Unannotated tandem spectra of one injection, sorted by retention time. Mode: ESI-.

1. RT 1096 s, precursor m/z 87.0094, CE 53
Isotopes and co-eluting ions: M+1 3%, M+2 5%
Intense [above 25% of base peak]: [87.0096]
Moderate [5-25%]: [50.7675 / 70.4165 / 72.5247]

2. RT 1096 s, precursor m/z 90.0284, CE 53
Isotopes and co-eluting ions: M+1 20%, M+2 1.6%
Intense [above 25% of base peak]: [90.0285]
Faint [below 5%]: [51.8541]

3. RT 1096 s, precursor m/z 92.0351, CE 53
Intense [above 25% of base peak]: [92.0353]
Faint [below 5%]: [58.7007 / 71.5641 / 79.4669 / 84.6919 / 86.0775]

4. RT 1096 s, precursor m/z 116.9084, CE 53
Intense [above 25% of base peak]: [71.0503 / 73.0296 / 83.8817 / 99.9269]

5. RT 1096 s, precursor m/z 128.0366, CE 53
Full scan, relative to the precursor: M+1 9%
Intense [above 25% of base peak]: [56.9734 / 73.9452 / 98.9212 / 128.0364]

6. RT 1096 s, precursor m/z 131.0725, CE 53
Intense [above 25% of base peak]: [54.5461 / 59.2613 / 77.9278 / 85.0666 / 131.0723]

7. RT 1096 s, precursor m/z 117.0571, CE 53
Intense [above 25% of base peak]: [59.3783 / 66.3412 / 75.5031 / 99.9270 / 117.0576]

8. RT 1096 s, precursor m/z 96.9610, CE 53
Intense [above 25% of base peak]: [78.9594 / 79.9578 / 96.9611]
Moderate [5-25%]: [53.0636]

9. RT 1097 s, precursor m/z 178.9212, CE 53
Intense [above 25% of base peak]: [57.9755 / 59.0140 / 66.9567 / 119.8517 / 132.1746 / 156.0691]

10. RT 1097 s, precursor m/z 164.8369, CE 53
Intense [above 25% of base peak]: [54.8012 / 73.7829 / 81.0700 / 95.3162 / 127.1200]

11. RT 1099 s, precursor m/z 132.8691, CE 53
Intense [above 25% of base peak]: [132.8691]
Moderate [5-25%]: [53.0557 / 91.9735 / 106.1096]

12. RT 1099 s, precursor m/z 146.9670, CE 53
Intense [above 25% of base peak]: [61.9883]
Moderate [5-25%]: [87.9260 / 89.0251]
Faint [below 5%]: [91.9735 / 102.9501 / 110.9600]

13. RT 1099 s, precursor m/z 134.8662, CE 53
Intense [above 25% of base peak]: [134.8667]
Moderate [5-25%]: [51.8432 / 60.2807 / 72.5241 / 83.8661 / 87.4298 / 89.0254 / 117.1671 / 119.5174]

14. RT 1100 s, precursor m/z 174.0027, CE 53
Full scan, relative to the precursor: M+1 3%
Intense [above 25% of base peak]: [61.9882]
Moderate [5-25%]: [127.0684 / 154.0273]
Faint [below 5%]: [89.0252 / 133.0293]

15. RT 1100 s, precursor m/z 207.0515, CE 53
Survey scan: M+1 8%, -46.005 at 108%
Intense [above 25% of base peak]: [60.5690 / 68.8336 / 83.0323 / 84.4274 / 88.6386 / 91.9759]

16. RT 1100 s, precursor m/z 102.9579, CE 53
Intense [above 25% of base peak]: [57.0343 / 59.0137 / 73.0300]

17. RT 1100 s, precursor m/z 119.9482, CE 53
Intense [above 25% of base peak]: [61.9882]
Moderate [5-25%]: [54.6979 / 61.2716 / 63.1629 / 118.3849]

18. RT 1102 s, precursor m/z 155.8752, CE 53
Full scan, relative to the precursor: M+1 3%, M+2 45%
Intense [above 25% of base peak]: [57.9755 / 155.8751]
Moderate [5-25%]: [109.0766 / 120.3172 / 150.4252]

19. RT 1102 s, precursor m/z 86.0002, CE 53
Intense [above 25% of base peak]: [50.0486 / 52.8481 / 59.6684 / 61.5812 / 64.1007 / 75.4266 / 86.0002]

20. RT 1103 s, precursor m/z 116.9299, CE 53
Intense [above 25% of base peak]: [73.0295 / 99.9267 / 116.9300]
Moderate [5-25%]: [71.0504 / 97.9714]

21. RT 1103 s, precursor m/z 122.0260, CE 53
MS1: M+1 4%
Intense [above 25% of base peak]: [61.9885 / 66.0352 / 67.0496 / 72.0016 / 91.9762 / 94.0306 / 120.0386 / 122.0265]

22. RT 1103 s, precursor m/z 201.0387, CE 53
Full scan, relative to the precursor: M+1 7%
Intense [above 25% of base peak]: [89.0251 / 95.5704 / 100.1895]
Moderate [5-25%]: [52.6055 / 56.3096 / 58.7806 / 61.8803 / 63.7860]

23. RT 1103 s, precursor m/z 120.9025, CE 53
Intense [above 25% of base peak]: [51.1147 / 81.6977 / 107.1250 / 111.1658 / 111.9095]

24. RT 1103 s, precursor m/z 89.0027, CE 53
Intense [above 25% of base peak]: [71.0139 / 87.0094]

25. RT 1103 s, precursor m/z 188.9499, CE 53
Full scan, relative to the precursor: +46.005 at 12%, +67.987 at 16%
Intense [above 25% of base peak]: [98.2663 / 104.0287 / 106.2605 / 144.9602]

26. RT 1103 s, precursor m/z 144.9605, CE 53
Intense [above 25% of base peak]: [50.5647 / 56.6993 / 91.2285]

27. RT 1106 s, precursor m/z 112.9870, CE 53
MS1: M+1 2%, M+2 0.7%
Intense [above 25% of base peak]: [68.9957]
Moderate [5-25%]: [110.9581 / 112.9873]
Faint [below 5%]: [52.9964]

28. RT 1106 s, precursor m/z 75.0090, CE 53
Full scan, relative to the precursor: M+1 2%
Intense [above 25% of base peak]: [75.0089]
Moderate [5-25%]: [51.9051 / 53.3904 / 54.5959]

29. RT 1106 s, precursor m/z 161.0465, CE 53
Intense [above 25% of base peak]: [51.0249 / 55.9242 / 59.0137 / 73.0295 / 77.9748]

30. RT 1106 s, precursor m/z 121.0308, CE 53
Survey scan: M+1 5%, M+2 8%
Intense [above 25% of base peak]: [121.0310]
Moderate [5-25%]: [65.9001 / 67.0891 / 67.8540 / 71.8389 / 108.2740]

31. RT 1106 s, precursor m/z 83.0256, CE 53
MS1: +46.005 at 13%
Intense [above 25% of base peak]: [50.3618 / 56.9122 / 72.8344 / 78.8618 / 83.0256]

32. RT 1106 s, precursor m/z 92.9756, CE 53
Intense [above 25% of base peak]: [52.6714 / 58.3965 / 59.9163 / 71.6745]

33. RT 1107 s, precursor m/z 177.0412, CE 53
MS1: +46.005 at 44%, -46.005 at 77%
Intense [above 25% of base peak]: [59.9149 / 61.9882 / 79.9191 / 80.1059 / 83.8824 / 84.0738 / 88.1124 / 161.9281]

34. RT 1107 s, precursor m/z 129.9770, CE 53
Intense [above 25% of base peak]: [52.7021 / 61.9881 / 68.1103]

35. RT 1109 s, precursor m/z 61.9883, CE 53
Intense [above 25% of base peak]: [61.9883]

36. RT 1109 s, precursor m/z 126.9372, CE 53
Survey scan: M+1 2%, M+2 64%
Intense [above 25% of base peak]: [82.9465 / 90.4003]
Moderate [5-25%]: [88.2765 / 91.0450]

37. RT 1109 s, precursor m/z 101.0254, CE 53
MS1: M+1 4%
Intense [above 25% of base peak]: [59.0136 / 73.0297 / 77.0676 / 101.0253]

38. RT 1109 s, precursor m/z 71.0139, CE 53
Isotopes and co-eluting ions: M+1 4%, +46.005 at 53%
Intense [above 25% of base peak]: [67.2426 / 71.0139]

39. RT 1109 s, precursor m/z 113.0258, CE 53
Intense [above 25% of base peak]: [68.9957]
Moderate [5-25%]: [95.3161 / 102.7563]
Faint [below 5%]: [55.2606]

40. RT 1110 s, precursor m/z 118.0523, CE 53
Intense [above 25% of base peak]: [51.2051 / 53.2139 / 55.4589 / 58.3098 / 60.1562 / 68.0811 / 74.0250 / 77.5465 / 96.3666 / 101.6693 / 115.3743]

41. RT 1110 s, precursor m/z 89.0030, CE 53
Intense [above 25% of base peak]: [71.0139 / 87.0092]

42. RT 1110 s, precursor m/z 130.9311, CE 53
Intense [above 25% of base peak]: [53.9659 / 77.9816 / 85.0663 / 108.9561 / 126.1396]

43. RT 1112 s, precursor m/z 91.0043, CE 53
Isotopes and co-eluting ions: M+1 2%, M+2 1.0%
Intense [above 25% of base peak]: [58.4724 / 59.2281 / 60.3489 / 61.5675 / 63.9377 / 76.2163]

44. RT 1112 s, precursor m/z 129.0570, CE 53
Intense [above 25% of base peak]: [84.9436]
Moderate [5-25%]: [52.5778 / 59.5196 / 72.4392 / 87.2379 / 87.3226]

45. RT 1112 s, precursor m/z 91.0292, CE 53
Intense [above 25% of base peak]: [91.0292]
Moderate [5-25%]: [55.9328 / 76.6974 / 80.0656]

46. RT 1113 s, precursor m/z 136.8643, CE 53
Intense [above 25% of base peak]: [91.9747 / 93.0354 / 136.8643]
Moderate [5-25%]: [94.1320]

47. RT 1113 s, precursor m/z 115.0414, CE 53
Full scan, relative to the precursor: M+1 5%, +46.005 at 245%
Intense [above 25% of base peak]: [54.7932 / 60.8588 / 62.8230 / 71.5231 / 77.4854 / 78.5585 / 92.4267]

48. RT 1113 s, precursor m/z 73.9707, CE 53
Intense [above 25% of base peak]: [57.8920 / 62.8293]

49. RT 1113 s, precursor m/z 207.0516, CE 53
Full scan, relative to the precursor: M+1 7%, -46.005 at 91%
Intense [above 25% of base peak]: [109.0142 / 165.9781]

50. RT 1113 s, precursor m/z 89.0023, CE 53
Intense [above 25% of base peak]: [71.0139 / 87.0093]

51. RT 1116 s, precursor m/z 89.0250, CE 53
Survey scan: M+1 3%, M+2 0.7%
Intense [above 25% of base peak]: [89.0251]
Faint [below 5%]: [71.0139 / 87.0095]

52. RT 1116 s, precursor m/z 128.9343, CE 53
Intense [above 25% of base peak]: [58.9287 / 65.4427 / 77.2649 / 78.4693 / 84.9438 / 87.2082 / 90.5625 / 96.1925 / 111.5837]

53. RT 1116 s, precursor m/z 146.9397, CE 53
Intense [above 25% of base peak]: [61.9883]
Moderate [5-25%]: [87.9260 / 89.0253]

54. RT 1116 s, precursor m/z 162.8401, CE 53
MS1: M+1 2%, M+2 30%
Intense [above 25% of base peak]: [100.5889 / 162.8405]
Moderate [5-25%]: [58.2689 / 63.2725 / 66.2456 / 68.6085 / 80.0107 / 118.3162 / 121.4236 / 129.1801]

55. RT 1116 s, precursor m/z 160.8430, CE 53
Intense [above 25% of base peak]: [160.8437]
Moderate [5-25%]: [52.0591 / 59.0137 / 73.0296 / 102.1330 / 154.1952]

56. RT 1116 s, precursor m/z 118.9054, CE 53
Intense [above 25% of base peak]: [56.8355 / 91.9742]

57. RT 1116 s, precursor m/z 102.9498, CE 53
Intense [above 25% of base peak]: [57.0342 / 59.0137 / 73.0296]

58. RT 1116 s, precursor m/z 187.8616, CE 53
Intense [above 25% of base peak]: [50.3421 / 55.4672 / 55.5384 / 63.0788 / 67.3999 / 69.9425 / 76.2290 / 77.8411 / 85.9643]

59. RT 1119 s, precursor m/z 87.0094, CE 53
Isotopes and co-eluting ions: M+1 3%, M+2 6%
Intense [above 25% of base peak]: [87.0094]
Moderate [5-25%]: [50.4075 / 53.8741 / 53.9937 / 56.1325 / 59.2253 / 66.1105 / 71.5641 / 80.2283]

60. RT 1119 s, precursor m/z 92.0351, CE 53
Intense [above 25% of base peak]: [92.0352]
Faint [below 5%]: [52.0586 / 56.2048 / 71.3348 / 72.4275 / 86.7505]

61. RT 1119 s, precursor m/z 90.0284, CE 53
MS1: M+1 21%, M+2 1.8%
Intense [above 25% of base peak]: [90.0285]
Faint [below 5%]: [50.9145 / 66.4759 / 67.8165]

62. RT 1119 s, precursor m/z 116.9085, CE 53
Intense [above 25% of base peak]: [51.0459 / 73.0297 / 99.9269]

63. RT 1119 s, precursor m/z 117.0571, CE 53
Intense [above 25% of base peak]: [71.0503 / 73.0297 / 99.9268 / 117.0576]

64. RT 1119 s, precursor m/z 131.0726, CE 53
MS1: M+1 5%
Intense [above 25% of base peak]: [52.8758 / 63.1206 / 68.3812 / 76.7312 / 84.8869 / 96.6430 / 97.7166 / 99.8340 / 120.1274 / 131.0725]

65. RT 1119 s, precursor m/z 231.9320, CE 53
Intense [above 25% of base peak]: [50.9316 / 55.8961 / 61.0753 / 94.1263]

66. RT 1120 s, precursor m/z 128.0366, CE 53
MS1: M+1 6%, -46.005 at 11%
Intense [above 25% of base peak]: [51.3307 / 70.1541 / 81.2368 / 91.7119 / 99.0480 / 117.4133 / 118.4886 / 121.2352]

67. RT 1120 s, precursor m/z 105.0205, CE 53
Intense [above 25% of base peak]: [63.5104 / 82.6945]

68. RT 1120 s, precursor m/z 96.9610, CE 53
Intense [above 25% of base peak]: [78.9593 / 79.9578 / 96.9611]
Moderate [5-25%]: [95.0845]

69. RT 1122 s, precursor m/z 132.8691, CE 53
Intense [above 25% of base peak]: [132.8694]
Moderate [5-25%]: [51.3883 / 63.5705 / 63.7571 / 66.3451 / 71.5930 / 72.2140 / 78.8067 / 79.0215 / 107.3585 / 124.8308]

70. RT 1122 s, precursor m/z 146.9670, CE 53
Intense [above 25% of base peak]: [61.9882]
Moderate [5-25%]: [87.9256 / 102.9496]
Faint [below 5%]: [60.9117 / 89.0250]

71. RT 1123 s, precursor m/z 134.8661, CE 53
Intense [above 25% of base peak]: [134.8667]
Moderate [5-25%]: [65.4771 / 78.1245 / 96.8297]
Faint [below 5%]: [60.1594 / 88.4900]

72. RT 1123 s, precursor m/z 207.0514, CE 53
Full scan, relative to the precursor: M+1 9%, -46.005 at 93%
Intense [above 25% of base peak]: [50.3704 / 51.6416 / 82.6310 / 90.2660 / 109.9827 / 128.8272]

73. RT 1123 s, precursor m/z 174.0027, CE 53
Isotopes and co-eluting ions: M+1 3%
Intense [above 25% of base peak]: [61.9883]
Moderate [5-25%]: [62.9833 / 64.0857 / 88.1251 / 91.8679 / 134.1508 / 147.8095]

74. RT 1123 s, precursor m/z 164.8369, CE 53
Intense [above 25% of base peak]: [51.2046 / 51.5625 / 53.3176 / 88.2821 / 164.8376]

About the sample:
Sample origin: Rattus norvegicus
Instrument: Thermo Q Exactive Orbitrap
Material: serum
Treatment: vehicle (saline)
Time: 3 weeks treatment
Health: control (group housed)
Run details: chromatography: HILIC; SeQuant ZIC-HILIC (150 x 2.1mm,5um); group: Control
Data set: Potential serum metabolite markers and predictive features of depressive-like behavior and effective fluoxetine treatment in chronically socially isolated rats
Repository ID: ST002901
